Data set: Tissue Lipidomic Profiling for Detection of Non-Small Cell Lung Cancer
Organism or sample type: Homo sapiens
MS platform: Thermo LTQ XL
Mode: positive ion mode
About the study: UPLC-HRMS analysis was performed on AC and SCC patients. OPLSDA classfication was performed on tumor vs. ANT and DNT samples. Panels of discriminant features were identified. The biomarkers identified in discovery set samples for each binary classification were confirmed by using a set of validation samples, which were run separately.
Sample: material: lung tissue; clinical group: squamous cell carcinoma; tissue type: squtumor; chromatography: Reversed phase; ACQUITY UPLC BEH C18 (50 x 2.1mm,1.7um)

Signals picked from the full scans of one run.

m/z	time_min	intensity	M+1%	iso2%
407.258	1.60	7.4e5	-	-
977.655	1.60	5.8e5	-	-
144.081	1.60	5.7e5	-	-
454.328	1.60	5.1e5	-	-
247.242	1.63	4.5e6	22	-
137.046	1.63	4.1e6	-	-
310.310	1.63	2.0e6	-	-
989.654	1.63	1.9e6	53	-
1082.652	1.63	1.6e6	43	-
107.070	1.63	1.1e6	-	-
408.368	1.63	1.1e6	-	-
120.579	1.63	1.1e6	-	-
184.169	1.63	1.0e6	-	-
149.132	1.63	9.5e5	-	-
413.324	1.63	9.4e5	-	-
678.470	1.63	7.9e5	-	-
343.295	1.63	7.8e5	-	-
1007.633	1.63	7.4e5	-	-
125.000	1.63	6.9e5	-	-
299.306	1.63	5.9e5	-	-
647.503	1.63	5.9e5	-	-
107.181	1.63	5.8e5	-	-
391.341	1.63	5.2e5	-	-
504.306	1.67	3.6e6	-	-
500.431	1.67	3.3e6	19	-
524.429	1.67	2.1e6	41	-
156.138	1.67	9.0e5	-	-
170.154	1.67	8.7e5	-	-
579.426	1.67	6.3e5	-	-
366.373	1.67	6.3e5	-	-
339.289	1.67	6.3e5	-	-
435.395	1.67	5.6e5	-	-
135.117	1.67	4.9e5	-	-
496.356	1.68	2.0e6	30	-
282.411	1.68	1.1e6	-	-
212.201	1.68	1.0e6	-	-
1031.744	1.68	1.0e6	-	-
526.446	1.68	8.6e5	-	-
364.342	1.68	6.8e5	-	-
240.268	1.68	6.7e5	-	-
270.243	1.68	5.6e5	-	-
437.302	1.72	2.1e6	-	-
534.356	1.72	1.4e6	33	-
226.216	1.72	1.2e6	-	-
408.308	1.72	1.1e6	-	-
244.190	1.72	8.6e5	-	-
347.315	1.72	6.6e5	-	-
342.300	1.72	5.9e5	-	-
142.123	1.72	5.9e5	-	-
457.277	1.75	2.0e6	21	-
398.435	1.75	1.2e6	-	-
534.392	1.75	9.9e5	-	-
535.399	1.75	7.6e5	-	-
271.227	1.75	5.4e5	-	-
296.295	1.78	3.8e6	20	-
340.394	1.78	2.2e6	24	-
565.404	1.78	1.6e6	-	-
486.415	1.78	1.1e6	-	-
530.358	1.78	7.1e5	-	-
568.427	1.80	3.2e6	55	13
439.318	1.80	2.6e6	-	-
947.645	1.80	2.0e6	51	-
270.279	1.80	1.1e6	-	-
532.374	1.80	1.1e6	-	-
538.386	1.83	4.5e6	29	-
602.417	1.83	1.8e6	32	-
551.424	1.83	1.3e6	52	-
466.364	1.83	9.7e5	-	-
554.345	1.83	8.8e5	-	-
466.295	1.83	7.9e5	-	-
580.360	1.83	7.3e5	-	-
334.310	1.83	6.6e5	-	-
989.693	1.83	5.9e5	-	-
848.562	1.83	5.3e5	-	-
688.369	1.87	4.2e6	50	17
488.311	1.87	2.9e6	32	-
931.651	1.87	2.7e6	53	-
536.407	1.87	2.6e6	35	-
330.282	1.87	2.3e6	-	-
729.394	1.87	9.4e5	-	-
564.402	1.87	6.6e5	-	-
412.426	1.87	6.1e5	-	-
363.250	1.87	6.1e5	-	-
664.455	1.87	5.7e5	-	-
116.071	1.90	4.2e6	-	-
549.409	1.90	1.3e6	-	-
374.309	1.90	1.0e6	-	-
567.419	1.90	5.6e5	-	-
468.346	1.92	6.5e6	31	-
492.344	1.92	2.7e6	35	-
319.284	1.92	4.9e5	-	-
102.092	1.95	3.3e6	-	-
151.061	1.95	2.5e6	-	-
114.099	1.95	1.7e6	-	-
546.436	1.95	8.3e5	-	-
356.298	1.95	6.6e5	-	-
602.463	1.95	5.3e5	-	-
114.350	1.95	4.9e5	-	-
456.438	1.99	4.2e6	28	-
456.431	1.99	3.7e6	22	-
358.277	1.99	1.7e6	-	-
456.362	1.99	1.5e6	-	-
562.422	1.99	1.4e6	42	-
494.420	1.99	1.4e6	28	-
456.673	1.99	1.3e6	-	-
911.800	1.99	9.2e5	52	-
120.603	1.99	7.7e5	-	-
628.433	1.99	7.5e5	-	-
456.352	1.99	6.8e5	-	-
937.816	1.99	6.5e5	82	-
482.714	1.99	5.6e5	-	-
429.405	2.01	1.1e6	-	-
200.164	2.01	8.9e5	-	-
125.986	2.01	8.0e5	-	-
482.135	2.01	5.9e5	104	-
550.410	2.01	5.4e5	-	-
566.409	2.03	7.3e5	-	-
383.313	2.03	6.3e5	-	-
142.026	2.03	6.1e5	-	-
700.556	2.03	5.7e5	-	-
195.123	2.03	5.6e5	-	-
340.267	2.05	1.8e6	-	-
215.164	2.05	5.4e5	-	-
398.399	2.05	5.0e5	-	-
426.467	2.07	1.9e6	36	-
371.101	2.07	1.7e6	26	-
504.402	2.07	1.5e6	-	-
366.109	2.07	7.8e5	-	-
656.530	2.07	7.6e5	-	-
445.120	2.07	5.1e5	-	-
478.386	2.09	2.7e6	39	-
354.336	2.09	2.4e6	29	-
167.013	2.09	2.3e6	-	-
442.401	2.09	1.4e6	-	-
646.443	2.09	1.3e6	38	-
186.044	2.09	9.0e5	-	-
223.063	2.09	8.2e5	-	-
906.569	2.11	8.0e5	-	-
370.331	2.11	7.0e5	-	-
412.426	2.11	6.3e5	-	-
873.566	2.11	5.6e5	-	-
339.373	2.11	5.2e5	-	-
919.584	2.13	9.2e5	48	-
386.308	2.15	3.0e6	22	-
565.567	2.15	2.7e6	43	-
874.579	2.15	8.0e5	39	-
306.277	2.15	6.8e5	-	-
458.280	2.15	6.1e5	-	-
612.504	2.15	5.8e5	-	-
651.534	2.15	5.1e5	-	-
428.306	2.15	5.1e5	-	-
325.321	2.17	4.5e6	24	-
526.447	2.17	4.3e6	37	10
344.352	2.17	1.5e6	27	-
409.274	2.17	8.2e5	-	-
473.251	2.17	6.3e5	-	-
725.519	2.17	5.9e5	107	-
318.240	2.17	5.2e5	-	-
480.345	2.18	1.8e6	32	-
574.384	2.18	7.9e5	-	-
476.409	2.18	7.2e5	-	-
457.277	2.20	2.3e6	-	-
394.262	2.20	5.9e5	-	-
320.256	2.20	5.1e5	-	-
422.303	2.22	2.5e6	26	-
312.317	2.22	2.5e6	-	-
293.284	2.22	2.3e6	-	-
332.292	2.22	1.7e6	21	-
319.263	2.22	7.7e5	-	-
600.400	2.22	6.4e5	-	-
704.009	2.22	5.8e5	-	-
500.468	2.22	5.5e5	-	-
468.333	2.22	5.0e5	-	-
721.356	2.24	1.2e6	53	-
737.330	2.24	8.9e5	-	-
471.451	2.24	8.0e5	-	-
534.452	2.26	4.8e6	38	9
716.400	2.26	2.4e6	49	22
497.468	2.26	5.3e5	-	-
139.087	2.26	4.9e5	-	-
681.494	2.28	8.5e5	94	-
524.451	2.28	5.7e5	-	-
310.329	2.30	6.0e5	-	-
703.507	2.30	5.3e5	-	-
668.465	2.30	5.2e5	-	-
240.232	2.30	4.9e5	-	-
591.582	2.32	1.8e6	52	-
637.468	2.32	1.4e6	94	-
659.481	2.32	1.2e6	84	-
480.425	2.32	5.8e5	-	-
132.077	2.32	5.5e5	-	-
369.351	2.34	7.3e6	32	-
367.336	2.34	2.8e6	29	-
615.455	2.34	1.9e6	40	-
298.310	2.34	1.3e6	19	-
790.557	2.34	5.7e5	-	-
604.433	2.36	7.9e6	34	8
536.371	2.36	6.3e6	31	5
496.436	2.36	4.9e6	34	-
391.284	2.36	4.4e6	30	-
